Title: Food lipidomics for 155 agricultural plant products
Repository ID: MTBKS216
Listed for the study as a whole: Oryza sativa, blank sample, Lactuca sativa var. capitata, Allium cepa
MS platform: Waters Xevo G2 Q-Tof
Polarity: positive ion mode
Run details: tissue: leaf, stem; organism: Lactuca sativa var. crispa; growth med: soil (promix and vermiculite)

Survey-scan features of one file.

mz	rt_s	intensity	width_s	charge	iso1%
575.508	769	7.8e2	5	1	30
139.128	769	2.9e2	2	-	-
129.106	769	2.9e2	2	-	-
392.286	769	6.8e2	1	-	-
717.447	769	4.9e2	1	-	-
169.133	769	3.0e2	2	-	-
692.510	769	4.5e2	4	-	-
717.521	769	3.3e2	4	-	-
118.089	770	5.5e2	3	-	-
188.960	770	7.8e2	19	-	-
673.480	770	3.7e2	3	-	-
688.484	770	8.1e2	4	1	21
696.471	770	5.8e2	1	-	-
688.493	770	8.7e2	4	-	-
716.507	770	5.5e2	3	-	-
691.504	771	9.0e2	6	-	-
696.460	771	2.9e2	2	-	-
673.465	771	2.9e2	2	-	-
575.494	771	3.1e2	3	-	-
713.507	772	4.9e2	2	-	-
697.494	772	3.3e2	2	-	-
698.487	772	3.9e2	2	-	-
391.272	773	7.4e2	2	-	-
691.515	773	5.2e2	3	-	-
715.502	773	9.2e2	7	-	-
575.482	773	7.0e2	1	-	-
688.505	773	5.7e2	2	-	-
716.519	773	4.5e2	4	-	-
170.131	774	9.7e2	1	-	-
190.960	774	7.7e2	5	-	-
241.203	774	2.8e2	2	-	-
712.488	775	8.3e2	5	-	-
716.503	775	3.0e2	5	-	-
200.070	775	2.9e2	2	-	-
689.481	775	3.1e2	3	-	-
1276.358	775	2.9e2	1	-	-
1271.054	776	6.0e2	1	-	-
1270.356	776	3.0e2	3	-	-
576.512	776	2.9e2	3	-	-
167.011	776	3.6e2	1	-	-
1276.053	776	5.1e2	2	-	-
186.048	777	5.5e2	4	-	-
1275.700	777	3.0e2	4	-	-
1276.676	777	2.8e2	3	-	-
219.093	777	4.2e2	3	-	-
575.507	777	2.8e2	3	-	-
1270.711	778	3.1e2	1	-	-
186.044	778	5.1e2	5	-	-
713.475	778	4.0e2	3	-	-
118.090	778	4.8e2	4	-	-
190.962	779	5.2e2	5	-	-
688.493	779	4.0e2	4	-	-
1276.372	779	4.0e2	2	-	-
205.078	779	3.7e2	2	-	-
1270.384	779	3.4e2	4	-	-
241.206	779	3.0e2	2	-	-
714.507	780	7.8e2	3	-	-
1270.723	780	5.1e2	2	-	-
712.480	780	6.7e2	1	-	-
167.016	780	3.2e2	2	-	-
288.989	780	3.8e2	2	-	-
1275.700	781	5.5e2	2	-	-
714.534	782	4.5e2	2	-	-
1275.363	782	3.5e2	2	-	-
171.151	782	3.2e2	2	-	-
151.123	782	4.6e2	2	-	-
1271.051	782	2.9e2	2	-	-
1270.693	782	2.8e2	2	-	-
146.982	783	3.3e2	2	-	-
200.059	783	3.1e2	5	-	-
690.509	784	4.2e2	2	-	-
103.957	784	3.0e2	2	-	-
170.132	784	4.9e2	3	-	-
118.087	784	3.6e2	2	-	-
129.104	784	3.1e2	2	-	-
712.489	785	5.4e2	3	-	-
171.153	785	5.3e2	2	-	-
1270.356	786	4.3e2	2	-	-
186.048	786	4.1e2	2	-	-
200.064	786	3.5e2	3	-	-
190.960	786	8.6e2	3	-	-
146.985	786	5.4e2	5	-	-
167.012	787	2.9e2	2	-	-
712.475	787	3.5e2	2	-	-
217.114	787	3.3e2	3	-	-
170.134	788	5.6e2	3	-	-
170.127	788	3.8e2	5	-	-
712.500	789	5.0e2	2	1	20
190.964	790	5.8e2	3	-	-
1276.032	790	4.9e2	3	-	-
146.977	790	8.6e2	2	-	-
118.087	790	3.2e2	3	-	-
114.094	791	3.5e2	2	-	-
105.954	791	4.3e2	1	-	-
188.960	792	7.0e2	5	-	-
190.959	793	6.1e2	8	-	-
171.153	793	4.5e2	2	-	-
714.511	794	6.0e2	1	1	23
170.129	794	5.7e2	2	-	-
171.140	796	3.7e2	1	-	-
197.004	796	3.0e2	1	-	-
200.059	797	4.2e2	1	-	-
145.986	798	3.8e2	2	-	-
103.959	798	7.2e2	6	-	-
105.958	798	4.6e2	3	-	-
155.977	798	3.1e2	3	-	-
170.124	800	3.2e2	3	-	-
149.930	800	6.5e2	2	-	-
170.134	800	3.3e2	3	-	-
145.984	801	3.0e2	2	-	-
170.131	801	6.5e2	2	-	-
190.957	801	5.6e2	5	-	-
714.509	802	2.9e2	1	-	-
149.932	802	7.0e2	8	-	-
190.962	802	6.3e2	4	-	-
188.963	803	5.8e2	3	-	-
103.961	803	5.9e2	2	-	-
155.979	803	3.0e2	2	-	-
171.149	804	4.7e2	2	-	-
147.938	804	6.1e2	1	-	-
190.962	805	6.3e2	2	-	-
129.108	805	2.9e2	2	-	-
118.089	805	6.8e2	2	-	-
103.958	806	6.8e2	4	-	-
241.206	806	3.2e2	2	-	-
155.971	807	3.7e2	4	-	-
241.203	807	4.5e2	1	-	-
118.088	808	5.1e2	2	-	-
188.961	809	7.1e2	3	-	-
195.118	811	2.8e2	2	-	-
103.953	811	4.3e2	5	-	-
147.928	811	6.3e2	3	-	-
149.928	812	5.1e2	2	-	-
105.955	812	3.1e2	3	-	-
118.089	814	5.7e2	2	-	-
190.958	814	5.6e2	5	-	-
118.086	814	3.5e2	3	-	-
149.932	816	8.9e2	2	-	-
188.957	816	9.4e2	9	-	-
171.147	819	3.3e2	2	-	-
190.960	819	5.4e2	2	-	-
712.481	820	4.2e2	1	-	-
149.025	820	6.0e2	1	-	-
149.930	822	9.6e2	3	-	-
118.083	822	3.5e2	2	-	-
170.126	822	6.8e2	4	-	-
196.998	822	5.3e2	4	-	-
118.088	823	5.7e2	3	-	-
147.931	823	9.0e2	4	-	-
155.976	823	3.0e2	2	-	-
147.931	826	7.1e2	4	-	-
147.926	827	5.2e2	3	-	-
190.960	828	6.9e2	9	-	-
170.128	829	5.2e2	5	-	-
149.931	830	8.3e2	5	-	-
118.085	830	5.9e2	5	-	-
169.133	830	4.2e2	1	-	-
197.001	831	4.0e2	2	-	-
118.088	833	6.7e2	3	-	-
103.953	833	9.4e2	2	-	-
190.956	833	6.8e2	3	-	-
714.511	834	3.4e2	2	-	-
103.956	834	4.1e2	2	-	-
190.958	836	7.2e2	4	-	-
690.504	836	3.8e2	2	-	-
146.980	836	7.1e2	3	-	-
207.161	836	3.2e2	2	-	-
149.931	837	7.9e2	6	-	-
199.165	837	5.1e2	3	-	-
118.078	837	7.9e2	2	-	-
197.003	837	3.1e2	3	-	-
188.958	838	6.8e2	4	-	-
714.528	839	3.0e2	2	-	-
118.081	841	3.9e2	2	-	-
103.956	841	4.3e2	3	-	-
118.087	841	4.2e2	3	-	-
146.983	842	7.0e2	2	-	-
188.952	842	4.4e2	4	-	-
190.960	842	6.6e2	6	-	-
170.125	843	3.2e2	3	-	-
171.147	843	5.4e2	2	-	-
170.128	843	4.3e2	6	-	-
190.958	844	7.0e2	2	-	-
147.932	844	9.4e2	2	-	-
188.949	844	8.4e2	2	-	-
170.132	846	3.6e2	2	-	-
139.046	847	2.8e2	1	-	-
188.957	847	7.9e2	2	-	-
196.997	850	3.0e2	2	-	-
188.956	852	4.9e2	2	-	-
241.202	852	4.7e2	1	-	-
170.124	853	3.4e2	2	-	-
147.933	854	8.6e2	10	-	-
129.103	855	4.7e2	2	-	-
190.957	855	7.5e2	5	-	-
190.963	857	4.9e2	2	-	-
147.928	858	6.6e2	2	-	-
118.086	859	4.3e2	6	-	-
147.930	861	6.3e2	2	-	-
207.158	861	3.8e2	2	-	-
170.130	862	4.9e2	2	-	-
190.958	863	5.7e2	3	-	-
111.093	863	3.2e2	3	-	-
171.145	863	3.4e2	3	-	-
147.935	863	6.3e2	4	-	-
146.983	863	6.3e2	4	-	-
190.956	864	6.6e2	1	-	-
171.150	865	2.8e2	3	-	-
190.960	866	4.8e2	3	-	-
188.960	867	7.1e2	4	-	-
170.128	868	4.6e2	5	-	-
118.085	868	4.4e2	2	-	-
